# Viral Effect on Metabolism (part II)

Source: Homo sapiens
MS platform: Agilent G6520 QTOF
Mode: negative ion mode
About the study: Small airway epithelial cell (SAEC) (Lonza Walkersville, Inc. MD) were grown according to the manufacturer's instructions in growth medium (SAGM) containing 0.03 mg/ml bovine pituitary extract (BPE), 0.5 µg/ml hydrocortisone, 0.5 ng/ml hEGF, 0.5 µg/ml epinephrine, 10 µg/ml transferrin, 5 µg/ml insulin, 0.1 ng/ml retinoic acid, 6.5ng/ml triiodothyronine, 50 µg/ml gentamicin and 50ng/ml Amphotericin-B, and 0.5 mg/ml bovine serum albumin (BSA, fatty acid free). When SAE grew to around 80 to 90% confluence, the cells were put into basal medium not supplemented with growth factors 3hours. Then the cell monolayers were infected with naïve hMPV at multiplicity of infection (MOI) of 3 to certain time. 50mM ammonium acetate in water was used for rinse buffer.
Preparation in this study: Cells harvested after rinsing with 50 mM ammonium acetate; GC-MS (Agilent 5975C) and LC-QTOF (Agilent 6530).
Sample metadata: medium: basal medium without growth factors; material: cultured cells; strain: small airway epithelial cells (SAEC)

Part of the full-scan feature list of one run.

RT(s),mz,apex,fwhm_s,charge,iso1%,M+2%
108,515.288,3.3e3,9,-,-,-
108,529.290,3.0e3,9,-,-,-
108,514.293,2.4e3,9,-,-,-
108,471.267,2.4e3,5,-,-,-
108,404.233,2.4e3,12,-,-,-
108,500.264,2.4e3,11,-,-,-
108,347.213,2.3e3,15,-,-,-
108,574.312,2.3e3,8,-,-,-
108,543.300,2.2e3,6,-,-,-
108,501.284,2.0e3,12,-,-,-
108,691.358,1.7e3,6,-,-,-
108,538.329,1.7e3,18,-,-,-
108,232.925,1.5e3,8,-,-,-
108,498.270,1.5e3,8,-,-,-
108,622.340,1.2e3,4,-,-,-
109,174.059,3.8e3,12,-,-,-
109,635.362,3.6e3,12,1,52,-
109,472.254,3.5e3,7,-,-,-
109,515.292,3.5e3,10,-,-,-
109,517.283,3.5e3,10,-,-,-
109,488.275,3.1e3,11,-,-,-
109,503.282,3.1e3,12,-,-,-
109,138.942,2.8e3,13,-,-,-
109,261.127,2.5e3,11,-,-,-
109,665.342,2.5e3,7,1,55,-
109,495.281,2.1e3,11,-,-,-
109,540.322,2.0e3,7,-,-,-
109,537.329,1.7e3,7,-,-,-
109,563.349,1.6e3,8,-,-,-
109,548.290,1.5e3,9,-,-,-
109,196.999,1.5e3,38,-,-,-
109,318.262,1.4e3,11,-,-,-
109,502.344,1.4e3,11,-,-,-
109,454.242,1.3e3,10,-,-,-
109,533.287,1.2e3,5,-,-,-
109,561.315,1.2e3,9,-,-,-
110,188.940,3.8e3,10,-,-,-
110,204.913,2.8e3,10,-,-,-
110,287.223,1.7e3,8,-,-,-
111,682.587,3.2e3,21,1,51,-
111,230.992,2.7e3,8,-,-,-
111,546.461,2.6e3,6,-,-,-
111,176.983,2.4e3,15,-,-,-
111,807.588,2.2e3,14,-,-,-
111,544.448,1.7e3,5,-,-,-
111,423.276,1.3e3,6,-,-,-
111,132.937,1.2e3,13,-,-,-
111,695.455,1.1e3,5,-,-,-
112,698.555,3.8e3,21,-,-,-
112,599.379,3.5e3,18,-,-,-
112,734.533,3.5e3,10,-,-,-
112,794.551,3.4e3,14,1,43,-
112,735.536,2.7e3,11,-,-,-
112,684.597,2.4e3,10,-,-,-
112,171.007,1.7e3,16,-,-,-
112,318.095,1.7e3,12,-,-,-
112,767.531,1.6e3,18,-,-,-
112,624.413,1.6e3,10,-,-,-
113,766.541,3.1e3,7,-,-,-
113,700.560,2.9e3,15,1,56,-
113,511.321,2.4e3,10,1,47,-
113,450.317,2.1e3,12,-,-,-
113,446.284,1.4e3,13,-,-,-
113,451.311,1.4e3,7,-,-,-
113,600.515,1.2e3,8,-,-,-
114,347.217,2.2e3,11,-,-,-
114,537.337,2.0e3,10,-,-,-
114,316.116,2.0e3,17,-,-,-
114,752.542,1.6e3,15,-,-,-
114,321.203,1.3e3,6,-,-,-
115,476.335,3.2e3,10,-,-,-
115,848.605,2.3e3,13,1,41,-
115,407.055,1.7e3,9,-,-,-
115,565.325,1.6e3,14,-,-,-
115,364.237,1.5e3,18,-,-,-
115,592.339,1.4e3,10,-,-,-
115,625.401,1.3e3,4,-,-,-
116,802.585,2.7e3,19,-,-,-
116,285.230,2.4e3,9,-,-,-
116,780.571,2.3e3,24,-,-,-
116,511.489,2.1e3,16,-,-,-
116,758.566,1.8e3,17,-,-,-
116,424.113,1.5e3,12,-,-,-
116,810.675,1.4e3,8,-,-,-
116,756.551,1.3e3,18,-,-,-
116,490.877,1.3e3,11,-,-,-
116,872.640,1.3e3,6,-,-,-
116,563.358,1.3e3,7,-,-,-
116,60.994,1.2e3,16,-,-,-
116,242.080,1.2e3,17,-,-,-
116,871.666,1.2e3,12,-,-,-
117,463.306,3.1e3,8,-,-,-
117,305.248,3.0e3,17,-,-,-
117,365.228,2.9e3,15,-,-,-
117,649.629,2.7e3,20,-,-,-
117,842.588,2.7e3,15,1,62,-
117,428.873,2.2e3,15,-,-,-
117,509.476,1.7e3,17,-,-,-
117,733.543,1.4e3,11,-,-,-
117,774.551,1.3e3,13,1,74,-
117,808.631,1.3e3,12,-,-,-
117,730.538,1.2e3,14,-,-,-
117,672.625,1.2e3,15,-,-,-
117,725.506,1.2e3,10,-,-,-
118,279.232,3.7e3,19,-,-,-
118,620.596,3.1e3,18,1,47,-
118,644.596,3.1e3,18,1,52,-
118,814.556,2.2e3,16,1,56,-
118,830.606,2.1e3,13,1,57,84
118,681.572,2.1e3,19,-,-,-
118,240.061,2.0e3,9,-,-,-
118,149.010,2.0e3,8,-,-,-
118,313.273,1.9e3,10,-,-,-
118,618.580,1.9e3,17,-,-,-
118,568.493,1.9e3,15,-,-,-
118,439.080,1.8e3,12,-,-,-
118,616.468,1.7e3,20,-,-,-
118,750.551,1.6e3,11,1,69,-
118,224.028,1.5e3,9,-,-,-
118,91.024,1.3e3,7,-,-,-
118,749.169,1.2e3,25,-,-,-
119,445.283,2.7e3,9,-,-,-
119,759.565,2.0e3,21,-,-,-
119,699.520,1.9e3,7,-,-,-
119,375.306,1.6e3,14,-,-,-
119,240.240,1.5e3,16,-,-,-
119,697.481,1.5e3,16,-,-,-
119,834.591,1.3e3,11,-,-,-
119,369.273,1.3e3,7,-,-,-
119,403.339,1.3e3,13,-,-,-
119,619.580,1.3e3,18,-,-,-
120,415.308,3.9e3,17,-,-,-
120,508.472,3.9e3,19,-,-,-
120,625.502,3.7e3,16,1,41,25
120,242.179,2.7e3,15,-,-,-
120,680.579,2.4e3,21,-,-,-
120,594.510,2.2e3,15,-,-,-
120,623.489,1.7e3,17,-,-,-
120,430.868,1.7e3,14,-,-,-
120,483.131,1.6e3,20,-,-,-
120,417.320,1.6e3,14,-,-,-
120,674.642,1.6e3,22,-,-,-
120,297.048,1.5e3,14,-,-,-
120,383.065,1.4e3,8,-,-,-
120,709.642,1.4e3,7,-,-,-
120,763.163,1.3e3,23,-,-,-
120,387.287,1.3e3,15,-,-,-
120,183.023,1.2e3,9,-,-,-
120,241.061,1.2e3,10,-,-,-
120,571.497,1.1e3,12,-,-,-
121,337.328,3.6e3,15,-,-,-
121,399.311,3.1e3,20,-,-,-
121,339.290,1.9e3,15,-,-,-
121,871.678,1.3e3,7,-,-,-
122,570.504,2.5e3,15,1,53,-
122,267.267,2.4e3,10,-,-,-
122,705.572,1.9e3,9,-,-,-
122,1027.595,1.6e3,14,1,57,-
122,704.614,1.5e3,12,-,-,-
122,383.070,1.5e3,11,-,-,-
122,447.190,1.5e3,18,-,-,-
122,677.534,1.5e3,16,-,-,-
122,867.259,1.4e3,13,-,-,-
122,429.301,1.3e3,18,-,-,-
123,708.646,3.0e3,18,1,48,-
123,307.263,2.3e3,16,-,-,-
123,707.629,2.2e3,20,-,-,-
123,431.313,2.0e3,27,-,-,-
123,171.103,2.0e3,22,-,-,-
123,757.156,1.9e3,18,-,-,-
124,233.188,1.5e3,16,-,-,-
124,1091.290,1.2e3,15,-,-,-
125,123.012,3.3e3,28,-,-,-
125,845.278,3.2e3,14,1,39,-
125,1085.277,3.1e3,15,1,50,23
125,637.533,1.6e3,15,-,-,-
125,329.160,1.4e3,14,-,-,-
126,1063.297,2.6e3,16,-,-,-
126,385.163,2.2e3,20,-,-,-
126,728.190,1.9e3,20,-,-,-
126,344.167,1.9e3,9,-,-,-
126,1047.323,1.8e3,15,-,-,-
126,145.050,1.5e3,19,-,-,-
126,345.173,1.2e3,8,-,-,-
126,267.095,1.2e3,10,-,-,-
127,722.182,3.8e3,17,1,49,-
127,279.125,2.3e3,19,-,-,-
127,365.096,2.2e3,17,-,-,-
127,413.199,1.8e3,18,-,-,-
127,135.045,1.7e3,18,-,-,-
127,221.155,1.6e3,12,-,-,-
127,424.117,1.2e3,12,-,-,-
128,1070.307,2.3e3,16,1,42,-
128,133.066,2.2e3,16,-,-,-
129,481.201,3.0e3,15,-,-,-
129,366.109,2.3e3,24,-,-,-
129,115.040,1.8e3,27,-,-,-
129,125.017,1.4e3,6,-,-,-
129,170.028,1.2e3,11,-,-,-
129,148.041,1.2e3,12,-,-,-
130,239.070,2.1e3,4,-,-,-
130,299.117,1.9e3,20,-,-,-
130,242.175,1.8e3,10,-,-,-
130,684.588,1.6e3,9,-,-,-
130,223.074,1.6e3,10,-,-,-
130,386.817,1.5e3,51,-,-,-
130,171.100,1.3e3,7,-,-,-
130,706.991,1.2e3,13,-,-,-
131,253.077,2.1e3,15,-,-,-
131,352.855,1.7e3,23,-,-,-
131,449.338,1.7e3,5,-,-,-
131,381.079,1.6e3,9,-,-,-
131,247.169,1.3e3,16,-,-,-
131,759.148,1.2e3,19,-,-,-
132,227.110,2.4e3,10,-,-,-
132,225.080,2.0e3,6,-,-,-
132,271.085,1.8e3,11,-,-,-
132,482.206,1.2e3,11,-,-,-
132,207.199,1.1e3,27,-,-,-
133,212.075,1.8e3,13,-,-,-
133,388.814,1.5e3,56,-,-,-
133,354.852,1.5e3,17,-,-,-
133,144.045,1.5e3,14,-,-,-
134,529.157,3.9e3,23,1,26,-
134,230.988,1.3e3,14,-,-,-
135,684.598,2.6e3,16,-,-,-
135,283.027,1.3e3,7,-,-,-
135,974.611,1.2e3,13,-,-,-
135,1055.624,1.2e3,15,-,-,-
136,247.045,3.9e3,9,-,-,-
136,1029.612,2.1e3,12,1,43,-
136,607.262,1.9e3,9,-,-,-
136,699.535,1.9e3,11,-,-,-
136,1001.583,1.8e3,13,-,-,-
136,116.999,1.2e3,91,-,-,-
136,528.163,1.2e3,14,-,-,-
136,180.997,1.2e3,13,-,-,-
137,297.152,2.2e3,13,-,-,-
137,972.603,1.6e3,15,-,-,-
137,220.067,1.5e3,11,-,-,-
137,577.156,1.4e3,10,-,-,-
137,973.591,1.2e3,13,-,-,-
137,686.592,1.2e3,8,-,-,-
138,207.012,3.2e3,11,-,-,-
138,383.065,2.5e3,15,-,-,-
138,269.246,2.4e3,15,-,-,-
138,173.957,2.3e3,10,-,-,-
138,202.053,2.1e3,11,-,-,-
138,321.211,1.9e3,8,-,-,-
138,487.176,1.7e3,8,-,-,-
138,155.946,1.6e3,8,-,-,-
138,738.524,1.1e3,8,-,-,-
139,136.937,3.7e3,10,-,-,-
139,253.020,2.9e3,10,-,-,-
139,337.235,2.4e3,52,-,-,-
139,383.068,2.1e3,10,-,-,-
139,238.093,1.8e3,9,-,-,-
139,291.105,1.4e3,10,-,-,-
139,727.993,1.4e3,28,-,-,-
139,156.946,1.3e3,8,-,-,-
139,706.994,1.2e3,191,-,-,-
140,461.041,3.0e3,10,-,-,-
140,115.076,2.3e3,64,-,-,-
140,222.031,2.1e3,9,-,-,-
140,563.144,1.9e3,9,-,-,-
140,261.060,1.9e3,5,-,-,-
140,174.956,1.6e3,8,-,-,-
140,605.998,1.3e3,219,-,-,-
140,387.113,1.3e3,74,-,-,-
141,186.973,3.9e3,10,-,-,-
141,137.029,2.7e3,12,-,-,-
141,112.986,1.7e3,12,-,-,-
141,294.180,1.7e3,9,-,-,-
141,183.009,1.6e3,11,-,-,-
141,127.003,1.5e3,16,-,-,-
141,499.148,1.5e3,9,-,-,-
141,257.239,1.5e3,32,-,-,-
141,262.073,1.3e3,8,-,-,-
141,1031.978,1.3e3,12,1,52,-
141,138.021,1.3e3,25,-,-,-
141,185.153,1.2e3,38,-,-,-
141,693.972,1.1e3,15,-,-,-
142,882.997,3.0e3,13,-,-,-
142,867.002,2.5e3,13,-,-,-
142,339.199,2.4e3,14,-,-,-
142,866.008,1.3e3,11,-,-,-
143,795.553,4.0e3,5,-,-,-
143,758.568,3.9e3,4,-,-,-
143,832.603,3.8e3,4,-,-,-
143,781.577,3.8e3,5,-,-,-
143,808.638,3.1e3,6,-,-,-
143,697.482,2.9e3,5,-,-,-
143,715.972,2.8e3,11,-,-,-
143,834.607,2.2e3,5,-,-,-
143,828.579,2.0e3,12,1,63,-
143,784.591,2.0e3,4,-,-,-
143,645.454,1.8e3,5,-,-,-
143,809.655,1.7e3,6,-,-,-
143,1015.986,1.7e3,13,-,-,-
143,856.606,1.6e3,11,-,-,-
143,731.538,1.3e3,7,-,-,-
143,840.577,1.3e3,4,-,-,-
143,860.621,1.2e3,5,-,-,-
143,783.004,1.2e3,13,-,-,-
143,800.548,1.2e3,10,-,-,-
144,618.483,3.6e3,5,1,38,-
144,736.537,3.5e3,6,-,-,-
144,671.470,3.3e3,9,-,-,-
144,236.179,3.1e3,4,-,-,-
144,810.677,3.1e3,5,1,59,-
144,842.591,2.9e3,5,-,-,-
144,814.559,2.6e3,5,1,54,-
144,756.554,2.5e3,4,1,55,-
144,725.516,2.5e3,6,-,-,-
144,739.532,2.4e3,12,-,-,-
144,211.132,1.2e3,5,-,-,-
145,759.567,3.7e3,6,1,52,-
145,540.364,2.0e3,4,-,-,-
145,580.359,1.5e3,4,-,-,-
145,749.555,1.4e3,6,-,-,-
145,687.530,1.3e3,5,-,-,-
145,267.091,1.3e3,12,-,-,-
145,306.153,1.2e3,4,-,-,-
146,439.082,2.8e3,59,-,-,-
146,554.344,2.5e3,4,-,-,-
146,433.294,2.5e3,9,-,-,-
146,581.367,1.9e3,6,-,-,-
147,844.944,2.8e3,8,-,-,-
147,280.982,1.7e3,13,-,-,-
147,180.993,1.4e3,16,-,-,-
148,1092.660,3.1e3,15,1,57,-
148,296.081,2.3e3,8,-,-,-
148,894.943,2.3e3,6,-,-,-
148,781.590,1.8e3,6,-,-,-
148,394.972,1.6e3,9,-,-,-
148,795.569,1.2e3,7,-,-,-
148,796.581,1.2e3,9,-,-,-
148,116.963,1.2e3,57,-,-,-
149,356.103,3.4e3,8,-,-,-
149,770.563,2.9e3,17,1,45,-
149,746.524,2.3e3,7,-,-,-
149,1082.640,2.0e3,15,-,-,-
149,1090.641,1.7e3,9,-,-,-
149,1110.666,1.6e3,7,1,57,-
149,1108.656,1.4e3,7,1,68,-
149,1070.308,1.2e3,60,-,-,-
150,1064.628,2.3e3,15,1,57,-
150,720.496,1.7e3,7,1,70,-
150,723.182,1.6e3,64,-,-,-
150,499.123,1.3e3,9,-,-,-
151,738.511,3.1e3,15,-,-,-
151,247.059,1.6e3,9,-,-,-
153,365.266,1.6e3,12,-,-,-
154,757.157,1.7e3,59,1,47,-
155,722.183,2.8e3,63,-,-,-
155,670.480,2.5e3,10,1,47,-
155,1069.305,2.4e3,62,-,-,-
155,264.160,2.1e3,7,-,-,-
155,1038.615,1.4e3,12,1,47,-
156,1030.607,3.2e3,12,1,49,24
156,660.460,2.6e3,8,1,42,-
156,483.131,2.2e3,62,1,31,-
156,1028.595,1.8e3,11,1,62,-
157,644.464,2.0e3,9,1,61,-
158,844.946,2.5e3,18,-,-,-
158,319.227,2.2e3,9,-,-,-
158,772.527,1.2e3,12,-,-,-
159,477.323,2.7e3,8,-,-,-
159,449.294,1.6e3,6,-,-,-
159,749.170,1.2e3,60,-,-,-
159,499.131,1.1e3,4,-,-,-
160,744.952,3.6e3,12,-,-,-
160,543.153,2.7e3,69,-,-,-
160,463.306,1.6e3,8,-,-,-
160,1096.685,1.6e3,20,1,60,-
160,194.987,1.4e3,15,-,-,-
161,480.969,1.8e3,27,-,-,-
161,281.032,1.8e3,16,-,-,-
161,1063.296,1.4e3,50,-,-,-
161,691.211,1.2e3,49,-,-,-
162,415.041,1.6e3,52,-,-,-
162,435.277,1.3e3,9,-,-,-
163,694.955,3.0e3,20,-,-,-
163,558.317,2.5e3,8,1,49,-
163,353.049,2.1e3,9,-,-,-
163,607.259,1.9e3,9,1,43,-
163,369.110,1.5e3,26,-,-,-
163,165.022,1.5e3,23,-,-,-
163,111.019,1.3e3,18,-,-,-
164,381.079,2.2e3,15,-,-,-
164,744.173,1.3e3,37,-,-,-
164,900.436,1.3e3,7,-,-,-
165,644.957,3.3e3,17,-,-,-
165,530.966,1.6e3,21,-,-,-
165,269.246,1.5e3,24,-,-,-
165,580.965,1.3e3,24,-,-,-
166,279.038,3.7e3,36,-,-,-
166,872.407,2.3e3,7,1,33,-
166,659.508,1.3e3,9,-,-,-
167,283.030,2.2e3,18,-,-,-
